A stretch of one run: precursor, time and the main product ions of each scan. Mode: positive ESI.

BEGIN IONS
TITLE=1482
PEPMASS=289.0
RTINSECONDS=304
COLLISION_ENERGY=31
270.2 100
271.2 32
118.1 12
144.1 10
257.0 7
243.1 5
END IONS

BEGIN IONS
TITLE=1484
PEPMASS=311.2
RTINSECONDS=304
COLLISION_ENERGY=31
293.1 100
167.1 72
279.0 63
292.3 63
278.1 47
311.4 44
294.2 29
265.2 22
275.3 22
266.3 20
267.3 16
280.1 13
252.2 12
281.2 11
263.7 11
153.1 10
246.6 10
221.2 10
296.7 9
219.0 8
237.2 8
168.3 8
150.5 7
123.2 7
283.1 7
260.9 7
302.4 6
254.0 6
253.2 5
282.0 5
197.1 5
177.7 5
254.9 4
264.5 4
268.2 4
242.2 4
END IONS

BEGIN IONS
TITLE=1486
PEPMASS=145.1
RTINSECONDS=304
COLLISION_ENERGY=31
85.1 100
127.1 51
73.2 10
86.1 6
103.0 5
99.1 4
END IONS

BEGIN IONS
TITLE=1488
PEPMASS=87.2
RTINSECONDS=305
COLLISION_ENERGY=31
55.1 100
69.1 83
57.1 11
END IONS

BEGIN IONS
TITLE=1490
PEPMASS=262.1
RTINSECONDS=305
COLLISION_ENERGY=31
243.1 100
245.0 66
230.1 58
229.1 56
244.1 53
217.1 44
233.3 41
219.1 41
262.2 33
231.0 30
247.9 26
215.0 25
205.1 24
201.1 22
189.2 21
246.6 20
232.6 19
203.1 19
191.2 18
216.0 17
161.1 17
235.2 17
185.2 15
149.1 13
198.0 13
207.1 13
225.3 13
187.1 12
218.0 12
220.2 12
234.2 12
175.2 12
211.1 10
192.2 9
248.9 9
242.1 9
END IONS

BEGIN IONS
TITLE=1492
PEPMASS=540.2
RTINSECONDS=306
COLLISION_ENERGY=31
523.2 100
521.5 27
508.4 15
507.4 14
495.2 13
522.5 13
527.7 12
479.3 10
493.2 9
509.3 9
395.4 7
478.3 7
483.2 7
477.1 7
481.3 6
524.7 6
528.9 6
494.0 6
451.4 6
496.4 6
287.1 5
350.8 5
354.8 5
411.0 5
518.8 5
282.3 5
503.5 5
511.4 5
297.9 4
381.3 4
462.9 4
497.4 4
END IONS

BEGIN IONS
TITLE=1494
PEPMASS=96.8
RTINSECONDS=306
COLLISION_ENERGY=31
69.2 100
55.0 44
67.0 18
96.8 9
79.2 8
END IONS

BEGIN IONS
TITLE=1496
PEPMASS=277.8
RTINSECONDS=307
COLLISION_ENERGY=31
259.2 100
201.2 53
235.0 50
241.2 46
219.1 43
260.1 33
244.9 19
231.1 11
249.1 10
221.1 9
220.1 8
202.2 8
246.0 7
217.2 7
242.3 7
233.1 5
236.1 5
189.2 5
218.3 5
121.2 4
139.2 4
261.1 4
END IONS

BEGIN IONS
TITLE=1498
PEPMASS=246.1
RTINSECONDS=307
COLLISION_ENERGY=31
229.2 100
228.3 48
227.1 18
199.1 10
156.2 9
201.0 7
215.0 7
213.0 7
203.1 7
200.1 5
237.7 5
217.0 5
219.0 5
END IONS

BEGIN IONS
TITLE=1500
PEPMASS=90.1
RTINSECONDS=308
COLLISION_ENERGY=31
72.1 100
62.1 35
61.4 24
END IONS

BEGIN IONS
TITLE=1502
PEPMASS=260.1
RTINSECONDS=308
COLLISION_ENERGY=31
204.1 100
185.1 48
241.1 38
186.1 24
227.0 14
167.2 14
242.1 14
94.2 12
158.1 10
146.1 10
199.1 10
243.2 6
176.2 5
231.2 5
213.2 5
229.1 5
END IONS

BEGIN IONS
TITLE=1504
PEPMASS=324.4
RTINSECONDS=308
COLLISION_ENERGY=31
306.3 100
100.1 35
305.3 29
288.3 21
287.3 21
221.2 14
307.4 14
113.1 10
286.3 9
262.3 8
280.3 8
244.2 7
259.3 7
239.3 5
258.2 5
261.4 5
222.3 5
235.4 4
250.4 4
304.3 4
END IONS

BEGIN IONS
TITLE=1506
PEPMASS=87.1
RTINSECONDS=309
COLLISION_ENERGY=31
55.1 100
69.1 78
57.2 12
END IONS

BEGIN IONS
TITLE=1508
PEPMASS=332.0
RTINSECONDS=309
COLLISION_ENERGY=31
297.1 100
313.2 11
315.0 10
314.1 8
299.1 8
300.2 6
END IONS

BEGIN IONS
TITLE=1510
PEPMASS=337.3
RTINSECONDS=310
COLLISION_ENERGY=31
319.2 100
263.3 60
305.3 36
304.5 27
197.1 27
265.3 26
320.3 22
318.1 18
321.2 17
291.0 14
337.2 14
306.4 14
301.2 10
303.5 10
275.5 10
235.0 9
307.1 9
309.3 9
185.0 9
193.2 8
293.1 8
281.3 8
268.4 7
276.3 7
251.2 7
196.4 7
310.3 6
127.2 6
163.9 6
285.3 6
167.1 5
242.0 5
245.2 5
279.3 4
126.6 4
163.2 4
END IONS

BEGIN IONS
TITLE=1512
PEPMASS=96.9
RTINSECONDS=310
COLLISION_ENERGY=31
55.1 100
69.1 94
75.1 36
79.1 20
END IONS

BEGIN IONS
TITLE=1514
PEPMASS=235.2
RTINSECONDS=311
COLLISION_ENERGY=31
179.1 100
180.2 9
END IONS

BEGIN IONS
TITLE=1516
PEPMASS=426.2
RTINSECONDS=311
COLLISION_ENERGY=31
373.1 100
355.3 21
391.0 14
END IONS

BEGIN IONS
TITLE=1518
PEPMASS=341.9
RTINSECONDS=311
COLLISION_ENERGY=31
323.2 100
309.1 97
324.2 63
281.3 57
325.1 52
310.1 38
295.1 37
282.3 30
313.2 26
267.2 25
296.1 22
299.2 20
297.1 18
285.3 18
305.1 18
268.3 18
314.2 17
280.3 17
308.5 17
283.2 14
249.3 12
277.1 12
239.1 10
326.1 9
315.1 9
270.3 9
307.2 8
298.2 8
311.1 8
319.5 8
225.2 8
306.3 7
284.5 7
312.1 7
226.1 7
279.1 7
END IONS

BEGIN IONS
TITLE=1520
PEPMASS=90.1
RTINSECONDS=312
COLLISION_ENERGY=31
72.0 100
61.8 56
73.0 5
58.2 4
60.3 4
END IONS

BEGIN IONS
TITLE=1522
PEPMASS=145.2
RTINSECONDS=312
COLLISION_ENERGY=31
85.1 100
127.0 50
86.1 6
103.2 4
END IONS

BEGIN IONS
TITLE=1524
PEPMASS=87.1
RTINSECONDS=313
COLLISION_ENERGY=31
55.1 100
69.1 82
57.2 11
END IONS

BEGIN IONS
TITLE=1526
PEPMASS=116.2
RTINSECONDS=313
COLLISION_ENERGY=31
70.1 100
END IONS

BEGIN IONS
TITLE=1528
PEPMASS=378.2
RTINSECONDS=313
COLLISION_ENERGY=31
360.9 100
288.9 34
144.9 26
216.6 18
END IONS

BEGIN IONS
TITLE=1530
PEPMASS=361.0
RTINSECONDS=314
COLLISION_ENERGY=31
343.1 100
328.5 65
361.1 61
330.4 52
329.3 47
316.0 46
342.0 41
331.8 39
314.5 34
347.0 32
333.3 30
280.7 29
251.2 29
301.2 26
318.3 24
344.3 24
317.0 23
346.2 20
305.2 20
340.1 19
273.2 19
310.3 18
334.5 18
315.3 18
286.8 15
291.3 15
256.9 14
304.1 13
350.9 13
216.0 12
271.2 11
217.1 11
284.0 11
319.5 11
299.1 11
247.3 10
END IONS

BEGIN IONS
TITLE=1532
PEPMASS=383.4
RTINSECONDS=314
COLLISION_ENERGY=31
365.2 100
383.4 76
293.0 65
364.5 36
337.2 26
366.3 22
306.9 22
327.1 20
301.3 16
161.2 13
298.3 13
291.8 11
145.0 9
367.3 9
325.3 8
147.0 8
176.9 7
250.4 7
353.0 7
311.3 6
251.0 5
276.3 5
218.5 5
340.9 5
271.2 4
339.2 4
320.3 4
215.6 4
END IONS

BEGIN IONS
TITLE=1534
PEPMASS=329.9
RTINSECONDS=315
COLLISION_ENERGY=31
300.9 100
311.1 73
287.2 49
302.1 43
237.2 38
244.3 38
284.8 37
283.0 36
312.8 32
298.7 31
273.3 29
323.9 28
317.0 26
302.9 25
330.1 24
297.0 22
245.2 19
279.1 19
294.3 19
271.2 17
246.2 16
275.1 14
315.1 13
267.1 13
286.1 13
284.0 12
171.1 11
243.1 11
272.3 10
199.1 10
259.0 10
166.1 10
317.8 10
222.9 10
300.2 10
293.0 9
END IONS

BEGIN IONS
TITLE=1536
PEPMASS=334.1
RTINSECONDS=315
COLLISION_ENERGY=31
301.2 100
315.2 84
317.1 60
305.1 58
303.2 51
289.0 46
277.3 41
316.3 35
302.1 31
286.8 30
260.4 25
290.5 25
306.3 24
334.2 21
299.2 19
291.2 18
246.9 18
317.9 15
209.0 15
205.1 14
297.4 14
259.2 13
319.4 13
245.2 12
135.2 12
224.6 12
298.5 11
267.0 11
251.2 11
279.1 10
249.2 9
261.1 9
331.1 9
186.5 9
307.3 9
237.3 9
END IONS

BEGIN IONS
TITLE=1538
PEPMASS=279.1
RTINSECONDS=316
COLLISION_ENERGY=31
204.8 100
149.1 25
END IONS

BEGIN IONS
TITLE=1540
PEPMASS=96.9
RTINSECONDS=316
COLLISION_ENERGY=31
69.0 100
55.1 78
67.2 21
70.3 15
68.1 13
82.1 8
97.3 7
END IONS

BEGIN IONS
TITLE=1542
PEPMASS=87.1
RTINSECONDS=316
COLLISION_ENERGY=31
55.2 100
69.1 82
57.2 10
END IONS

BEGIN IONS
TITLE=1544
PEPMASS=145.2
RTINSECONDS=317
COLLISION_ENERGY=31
85.1 100
127.0 49
86.1 6
103.2 5
END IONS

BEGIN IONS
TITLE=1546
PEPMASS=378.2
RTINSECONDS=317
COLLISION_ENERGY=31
360.9 100
288.9 34
144.9 26
216.7 16
END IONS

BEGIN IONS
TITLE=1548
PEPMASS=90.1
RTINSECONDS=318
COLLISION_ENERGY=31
72.1 100
62.1 27
61.3 19
58.1 7
60.4 6
73.1 5
END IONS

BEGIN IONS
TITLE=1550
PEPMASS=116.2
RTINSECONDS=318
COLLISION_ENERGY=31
70.1 100
END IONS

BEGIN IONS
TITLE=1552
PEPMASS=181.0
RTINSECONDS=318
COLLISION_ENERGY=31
134.1 100
133.2 65
135.1 20
116.1 10
163.0 10
132.3 5
162.1 5
END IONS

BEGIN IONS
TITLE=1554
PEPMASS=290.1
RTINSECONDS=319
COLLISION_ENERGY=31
273.2 100
272.5 43
271.1 15
256.9 9
245.1 5
258.2 4
229.0 4
END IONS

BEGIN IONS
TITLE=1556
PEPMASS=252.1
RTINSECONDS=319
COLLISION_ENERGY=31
223.0 100
233.2 26
234.2 15
224.0 9
209.1 8
177.1 8
207.1 7
191.1 7
235.0 5
225.1 5
219.0 5
157.2 5
206.0 4
END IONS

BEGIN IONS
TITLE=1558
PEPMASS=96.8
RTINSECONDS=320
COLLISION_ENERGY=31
55.3 100
69.1 81
79.1 17
END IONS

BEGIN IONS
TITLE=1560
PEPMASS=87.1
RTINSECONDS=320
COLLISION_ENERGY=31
55.1 100
69.1 67
57.2 10
END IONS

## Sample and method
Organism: Rattus norvegicus
Acquired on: Thermo Q Exactive Orbitrap
This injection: material: brain tissue; method: positive mode, reversed phase C18-PFP; chromatography: Reversed phase; ACE Excel 2 C18-PFP (100 x 2.1mm, 2um)
Data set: Cocaine administration and withdrawal
Accession: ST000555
